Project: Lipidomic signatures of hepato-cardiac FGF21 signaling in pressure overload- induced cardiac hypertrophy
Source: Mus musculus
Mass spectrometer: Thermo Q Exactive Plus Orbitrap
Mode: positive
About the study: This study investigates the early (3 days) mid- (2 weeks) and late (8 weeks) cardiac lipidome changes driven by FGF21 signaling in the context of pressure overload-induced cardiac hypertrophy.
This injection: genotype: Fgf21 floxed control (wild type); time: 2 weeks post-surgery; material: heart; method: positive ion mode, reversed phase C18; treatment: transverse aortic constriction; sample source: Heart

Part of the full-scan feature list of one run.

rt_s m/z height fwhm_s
36 174.1599 5.6e5 8
36 286.2371 5.4e5 9
36 180.1380 5.2e5 8
36 314.2319 5.0e5 6
36 358.2581 5.0e5 9
36 169.0458 4.8e5 8
36 288.2163 4.1e5 7
36 182.1902 3.9e5 12
36 223.9887 3.1e5 12
36 211.0925 2.6e5 8
36 344.2424 2.4e5 9
36 226.1798 2.4e5 12
36 155.0300 2.3e5 8
36 302.2319 2.0e5 9
36 162.1276 1.8e5 9
36 230.1233 1.8e5 8
36 332.2427 1.8e5 12
36 300.2161 1.8e5 8
36 356.2426 1.7e5 14
36 212.1642 1.6e5 9
36 244.1903 1.5e5 10
36 211.1326 1.5e5 9
36 291.9759 1.2e5 17
36 167.1066 1.2e5 8
36 300.1800 1.1e5 7
36 342.2269 1.1e5 19
36 157.1334 1.1e5 12
39 284.0460 1.3e6 8
39 265.0152 7.4e5 8
39 241.9992 4.8e5 10
39 540.0288 4.6e5 8
39 156.1494 3.6e5 8
39 809.5393 2.7e5 8
39 405.5238 2.1e5 8
39 370.2583 2.0e5 12
39 340.2477 1.7e5 8
39 360.2893 1.6e5 13
39 338.2530 1.6e5 14
39 372.2739 1.5e5 16
39 195.1378 1.3e5 16
39 237.1483 1.0e5 16
41 389.2535 1.4e6 10
41 228.1956 1.3e6 8
41 316.2477 7.1e5 8
41 384.2741 1.9e5 14
41 360.2739 1.8e5 8
41 330.2635 1.6e5 21
41 423.9545 1.5e5 10
41 166.1226 1.4e5 16
41 362.3047 1.3e5 12
41 355.9796 1.0e5 13
41 253.1795 9.9e4 8
41 213.1904 8.5e4 14
41 314.2683 7.7e4 34
41 197.2012 7.6e4 171
43 495.3426 7.8e5 11
43 362.2684 7.5e5 8
43 342.2634 5.5e5 8
43 386.2897 2.5e5 10
43 314.1957 2.5e5 10
43 386.2533 2.0e5 16
43 329.0048 1.5e5 16
43 406.2432 1.0e5 8
45 483.6464 1.8e6 6
45 414.3211 8.1e5 6
45 368.2791 6.6e5 8
45 328.2995 3.5e5 7
45 412.3054 3.1e5 7
45 634.4217 2.0e5 7
45 356.2791 1.9e5 9
45 476.3191 1.7e5 9
45 476.0677 1.7e5 9
45 167.1179 1.6e5 42
45 277.1795 1.3e5 7
45 430.2786 1.0e5 17
45 424.9557 1.0e5 10
45 269.2107 7.6e4 31
45 159.1491 6.7e4 62
47 288.2893 1.4e6 5
47 344.2792 1.1e6 7
47 348.3256 1.0e6 7
47 394.2948 3.0e5 9
47 270.3151 2.4e5 7
47 474.2864 2.3e5 11
47 209.1534 2.0e5 17
47 438.3211 1.7e5 11
48 244.2632 2.5e5 7
48 214.2527 2.2e5 5
48 360.3105 1.6e5 7
48 297.2420 1.1e5 18
50 452.3217 1.5e6 5
50 370.2948 1.5e6 5
50 358.2948 4.2e5 5
50 454.3888 3.1e5 7
50 400.2691 2.3e5 5
50 295.2264 1.3e5 9
50 394.7849 1.3e5 5
50 372.7716 9.6e4 5
50 350.7584 6.8e4 7
51 408.3468 1.2e6 5
51 230.2475 1.2e6 6
51 542.3242 1.0e6 5
51 388.2115 8.0e5 5
51 163.0752 7.9e5 8
51 321.2419 6.9e5 6
51 422.3625 6.4e5 5
51 563.3641 3.0e5 5
51 382.2948 2.6e5 6
51 366.2998 2.5e5 6
51 319.2263 2.2e5 6
51 294.2424 1.7e5 7
51 256.2631 1.7e5 6
51 272.2579 1.1e5 9
51 380.3154 9.6e4 7
51 406.3312 9.5e4 7
51 318.3149 9.3e4 14
52 578.0391 9.6e5 7
52 866.5550 6.0e5 7
52 433.7811 3.0e5 10
52 426.3421 1.3e5 7
52 304.2846 1.2e5 12
52 748.5410 9.7e4 7
54 440.3365 1.2e6 7
54 446.3259 7.4e5 7
54 518.3238 5.8e5 7
54 436.3053 3.4e5 14
54 343.3311 2.5e5 18
54 288.2527 2.2e5 9
54 660.4886 2.2e5 7
54 327.2526 1.1e5 16
56 486.3548 1.6e6 6
56 374.3409 1.2e6 6
56 300.3255 5.4e5 6
56 590.3210 5.4e5 6
56 296.2578 4.4e5 8
56 280.2629 4.4e5 9
56 376.3565 3.3e5 10
56 390.3207 2.8e5 17
56 572.4358 2.7e5 8
56 528.4099 2.3e5 10
56 341.3153 2.2e5 11
56 384.3100 1.4e5 11
56 269.2469 1.3e5 8
56 404.3363 1.0e5 15
56 420.2952 1.0e5 35
56 388.3204 9.5e4 11
56 316.3203 7.4e4 8
58 510.2824 1.2e6 8
58 205.0857 7.0e5 10
58 440.3575 4.9e5 8
58 484.3837 3.9e5 8
58 357.2991 1.9e5 8
58 446.3832 9.1e4 12
61 418.3521 1.8e6 10
61 494.3235 1.6e6 8
61 416.3364 1.2e6 6
61 355.2833 1.0e6 8
61 432.3676 5.5e5 13
61 396.3313 4.9e5 8
61 395.2761 4.8e5 10
61 417.3317 4.5e5 8
61 184.0731 3.3e5 8
61 242.2837 2.9e5 8
61 420.3102 2.7e5 12
61 373.2941 2.6e5 10
61 542.4262 2.0e5 15
61 380.3361 1.6e5 10
61 482.4198 1.4e5 11
61 400.3052 1.3e5 16
61 428.3364 1.0e5 19
61 466.4097 7.0e4 15
63 678.4779 1.7e6 6
63 542.3212 1.2e6 8
63 722.5042 8.9e5 6
63 588.3140 3.6e5 8
63 336.3093 1.5e5 8
63 339.2882 1.4e5 10
63 498.3997 1.3e5 12
63 422.3834 7.7e4 30
65 482.3235 1.0e6 8
65 474.3572 7.1e5 6
65 386.3257 4.3e5 10
65 672.4318 4.2e5 8
65 443.3553 3.3e5 8
65 448.2898 2.1e5 10
65 504.8264 2.0e5 8
65 479.2956 1.9e5 6
65 504.5754 1.9e5 8
65 195.1225 1.8e5 19
65 1008.1438 1.4e5 8
65 384.3465 1.1e5 13
67 303.2313 5.3e5 7
67 468.3891 3.9e5 9
67 258.2787 3.8e5 9
67 736.4840 3.6e5 6
67 390.3359 3.0e5 7
67 318.2998 1.4e5 6
67 436.3417 6.9e4 26
69 530.4049 4.3e5 6
69 424.3623 3.4e5 19
69 618.4211 2.5e5 4
69 350.3049 2.1e5 10
69 468.3683 1.2e5 6
69 287.2364 8.4e4 9
69 737.5671 7.9e4 8
69 496.4200 7.6e4 30
70 486.3789 9.2e5 6
70 692.4581 6.3e5 6
70 305.2470 6.1e5 8
70 326.3778 5.4e5 6
70 574.3948 3.6e5 4
70 392.3519 3.2e5 8
70 508.3395 2.9e5 8
70 531.3198 2.7e5 8
70 500.3940 1.9e5 6
70 528.3079 1.8e5 10
70 316.2841 1.3e5 18
70 406.3676 1.2e5 6
70 636.3875 1.1e5 4
70 648.4677 7.3e4 4
71 414.3211 1.6e6 6
71 300.2893 1.2e6 4
71 442.3525 1.2e6 6
71 450.3575 1.0e6 6
71 648.4319 7.9e5 4
71 282.2787 6.2e5 6
71 397.2946 2.7e5 6
71 456.3682 2.3e5 6
71 488.2751 1.8e5 4
71 375.3212 1.3e5 5
71 384.3943 1.3e5 19
71 632.4368 1.3e5 4
71 470.3839 1.1e5 4
71 498.4141 9.2e4 4
72 604.4054 1.1e6 6
72 567.3639 8.9e5 6
72 530.3682 4.9e5 5
72 412.3417 3.1e5 9
72 1133.7210 2.8e5 4
72 790.5882 1.1e5 4
72 500.3710 7.6e4 6
73 370.2946 1.3e6 6
73 562.4021 4.8e5 4
73 572.3705 1.9e5 9
73 644.4938 1.5e5 4
73 227.1274 1.4e5 6
73 560.4155 1.2e5 6
73 676.4186 9.5e4 5
73 353.2681 8.6e4 4
73 596.3554 8.2e4 4
73 344.3154 6.8e4 6
75 560.3784 9.8e5 5
75 284.3305 3.0e5 5
75 486.3435 2.6e5 6
75 740.4700 2.1e5 5
75 600.4667 1.8e5 7
75 516.3886 1.7e5 7
75 746.5611 1.4e5 5
75 514.3739 9.2e4 6
75 586.4090 1.4e6 6
75 543.3418 1.4e6 8
75 572.3932 1.4e6 6
75 534.2942 1.1e6 6
75 580.3597 8.3e5 6
75 529.3259 7.4e5 6
75 184.0730 6.3e5 6
75 558.3777 5.4e5 6
75 564.3134 4.8e5 6
75 478.3271 3.8e5 6
75 580.2911 3.7e5 8
75 599.2609 2.2e5 8
75 702.5350 1.9e5 6
75 516.3320 1.8e5 8
75 184.0708 1.6e5 7
75 598.2646 1.4e5 5
75 332.2430 6.9e4 26
77 516.3521 6.7e5 6
77 302.3046 4.0e5 6
77 442.3155 2.9e5 9
77 696.4435 2.7e5 6
77 658.5097 2.4e5 7
77 512.4151 2.3e5 8
77 544.3838 1.8e5 8
77 556.4414 1.5e5 8
77 594.3761 1.2e5 8
77 462.5396 9.0e4 6
77 606.3762 7.9e4 7
77 186.0438 7.0e4 122
79 544.3369 1.2e6 7
79 402.3570 9.1e5 8
79 652.4182 5.8e5 7
79 195.1226 1.9e5 7
79 476.3731 1.8e5 6
79 580.4081 1.7e5 7
79 300.2013 1.6e5 273
79 298.1857 6.7e4 272
81 444.3680 5.0e5 6
81 372.3467 3.1e5 9
81 614.4834 2.5e5 6
81 472.3267 2.3e5 6
81 398.2899 1.9e5 5
81 575.6206 1.5e5 10
81 446.3836 1.3e5 4
81 500.3571 1.1e5 6
81 705.7705 1.1e5 6
81 342.3362 1.8e6 4
81 570.4574 2.8e5 8
81 575.3702 1.4e5 8
81 766.8248 1.1e5 7
81 167.0129 1.1e5 57
81 572.0354 9.5e4 4
82 540.3660 8.2e5 5
82 608.3926 7.6e5 5
82 336.3255 2.8e5 4
82 270.3151 2.2e5 6
82 646.4078 1.6e5 6
82 399.3943 1.2e5 8
84 480.3085 1.1e6 6
84 273.2281 3.2e5 65
84 439.4254 2.0e5 8
84 408.3679 1.1e5 12
84 256.2995 7.9e4 8
85 548.3712 4.9e5 6
85 352.3208 4.3e5 6
85 526.4311 2.8e5 7
85 398.3627 1.1e5 6
85 410.3738 1.0e5 5
85 397.3785 9.9e4 5
85 470.3839 9.4e4 5
85 453.4411 7.6e4 4
86 696.3787 1.6e6 5
86 480.3445 8.8e5 5
86 564.3661 8.3e5 5
86 681.3427 4.9e5 5
86 710.3944 4.2e5 5
86 695.3582 3.9e5 5
86 752.4048 1.6e5 4
86 668.3474 1.4e5 4
86 659.2871 1.3e5 4
87 452.3731 8.7e5 6
87 482.4050 2.1e5 9
87 790.5307 8.1e4 4
87 336.3102 6.9e4 4
88 300.2893 9.9e4 5
88 401.2661 8.1e4 3
88 379.2837 7.5e4 3
88 464.3734 7.1e4 3
89 520.3400 7.0e5 6
89 195.1228 1.7e5 16
90 482.3607 1.2e6 6
90 412.3787 7.7e5 4
90 532.3380 1.6e5 5
90 746.5053 1.1e5 5
90 506.3611 8.4e4 5
91 414.3577 4.3e5 10
91 486.3946 1.3e5 4
91 353.3527 1.2e5 3
91 420.3320 1.1e5 3
91 323.2403 9.1e4 3
91 448.3633 6.9e4 7
91 438.2982 1.1e6 5
91 460.2799 7.0e4 4
92 356.3523 2.7e5 4
92 286.3102 1.6e5 15
93 708.9541 3.8e5 5
93 702.4796 1.6e5 5
93 394.3525 1.1e5 31
94 476.3144 3.2e5 5
94 508.3768 2.5e5 6
94 536.3717 1.3e5 6
94 504.3451 7.2e4 6
95 468.3090 1.5e5 5
96 464.3140 5.3e5 5
96 440.3736 9.5e4 11
96 239.2247 8.6e4 25
96 344.3158 7.0e4 5
97 658.4532 2.0e5 5
97 354.3365 1.0e5 6
97 650.4397 9.7e4 8
98 664.4193 7.4e4 4
99 710.4433 2.1e5 6
100 432.2876 1.5e5 5
100 533.3343 1.2e5 5
100 533.0838 7.4e4 6
101 614.4268 1.6e5 5
103 300.2895 4.3e5 4
103 672.5260 8.3e4 8
103 372.3469 1.3e5 6
103 382.3678 1.3e5 4
104 195.1227 1.7e5 19
104 386.3778 7.0e4 4
105 312.3619 2.5e5 4
105 628.4993 1.1e5 5
105 358.3675 8.8e4 11
106 696.4440 1.0e5 5
106 427.3023 8.7e4 5
106 450.3779 8.5e4 4
107 1069.7155 1.2e6 5
107 562.3260 1.0e6 6
107 1058.7180 5.6e5 3
